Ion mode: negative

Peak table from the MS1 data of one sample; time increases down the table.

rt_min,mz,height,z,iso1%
7.48,180.862,9.1e0,-,-
7.49,160.843,2.1e1,-,-
7.49,117.923,1.9e1,-,-
7.49,751.414,1.2e1,-,-
7.50,168.841,2.0e1,-,-
7.51,547.339,7.1e0,-,-
7.53,659.267,8.1e0,-,-
7.58,168.833,2.2e1,-,-
7.58,117.929,1.5e1,-,-
7.58,118.989,7.1e0,-,-
7.59,145.927,1.1e1,-,-
7.59,195.811,1.8e1,-,-
7.61,103.921,1.4e1,-,-
7.61,164.846,1.1e1,-,-
7.62,137.007,5.1e1,-,-
7.62,141.868,1.3e1,-,-
7.63,174.827,1.3e1,-,-
7.63,174.878,7.1e0,-,-
7.65,115.918,2.6e1,-,-
7.65,162.981,8.1e0,-,-
7.66,102.948,2.5e1,-,-
7.66,162.838,2.0e1,-,-
7.66,100.933,1.1e1,-,-
7.67,168.836,2.2e1,-,-
7.67,206.972,1.3e1,-,-
7.67,146.937,1.3e1,-,-
7.67,134.891,1.1e1,-,-
7.69,199.804,1.5e1,-,-
7.70,114.933,1.6e1,-,-
7.70,135.900,7.1e0,-,-
7.70,178.978,7.1e0,-,-
7.70,122.895,7.1e0,-,-
7.70,174.833,1.0e1,-,-
7.70,555.268,9.1e0,-,-
7.71,195.810,1.9e1,-,-
7.72,183.016,1.3e1,-,-
7.72,112.984,8.1e0,-,-
7.74,134.985,9.1e0,-,-
7.75,100.927,1.2e1,-,-
7.75,103.922,9.1e0,-,-
7.76,197.806,2.2e1,-,-
7.77,160.844,2.3e1,-,-
7.77,183.011,1.4e1,-,-
7.78,218.866,1.1e1,-,-
7.79,125.873,3.7e1,-,-
7.79,117.928,1.5e1,-,-
7.80,170.833,4.4e1,-,-
7.80,127.870,2.6e1,-,-
7.81,134.894,1.2e1,-,-
7.81,168.835,1.9e1,-,-
7.81,174.827,1.1e1,-,-
7.82,160.837,1.7e1,-,-
7.83,162.837,2.2e1,-,-
7.83,145.929,1.0e1,-,-
7.83,164.838,1.0e1,-,-
7.83,118.989,7.1e0,-,-
7.84,176.837,9.1e0,-,-
7.84,587.330,8.1e0,-,-
7.84,180.846,7.1e0,-,-
7.85,160.841,2.3e1,-,-
7.86,122.891,1.0e1,-,-
7.86,141.867,1.1e1,-,-
7.87,127.873,2.1e1,-,-
7.87,100.930,1.8e1,-,-
7.88,102.946,2.7e1,-,-
7.88,174.831,2.0e1,-,-
7.88,136.867,6.1e0,-,-
7.90,115.918,2.8e1,-,-
7.90,206.967,1.3e1,-,-
7.90,162.986,1.0e1,-,-
7.91,178.974,9.8e0,-,-
7.91,103.920,9.2e0,-,-
7.91,176.831,9.1e0,-,-
7.92,114.931,1.0e1,-,-
7.94,197.811,2.7e1,-,-
7.95,183.015,1.9e1,-,-
7.95,145.931,9.3e0,-,-
7.96,195.812,1.5e1,-,-
7.96,100.934,1.4e1,-,-
7.96,174.879,9.8e0,-,-
7.97,160.841,2.5e1,-,-
7.97,195.807,2.1e1,-,-
7.98,562.097,3.2e1,-,-
7.98,162.837,2.8e1,-,-
7.98,177.839,6.1e0,-,-
7.99,101.940,9.1e0,-,-
8.00,117.929,1.5e1,-,-
8.01,183.013,1.7e1,-,-
8.01,564.092,1.1e1,-,-
8.04,174.830,1.4e1,-,-
8.05,103.921,1.4e1,-,-
8.06,115.921,3.0e1,-,-
8.06,114.935,1.3e1,-,-
8.07,180.869,6.1e0,-,-
8.08,134.895,1.3e1,-,-
8.08,141.864,1.0e1,-,-
8.10,136.875,8.1e0,-,-
8.10,129.862,6.1e0,-,-
8.11,534.109,8.1e0,-,-
8.12,173.873,1.0e1,-,-
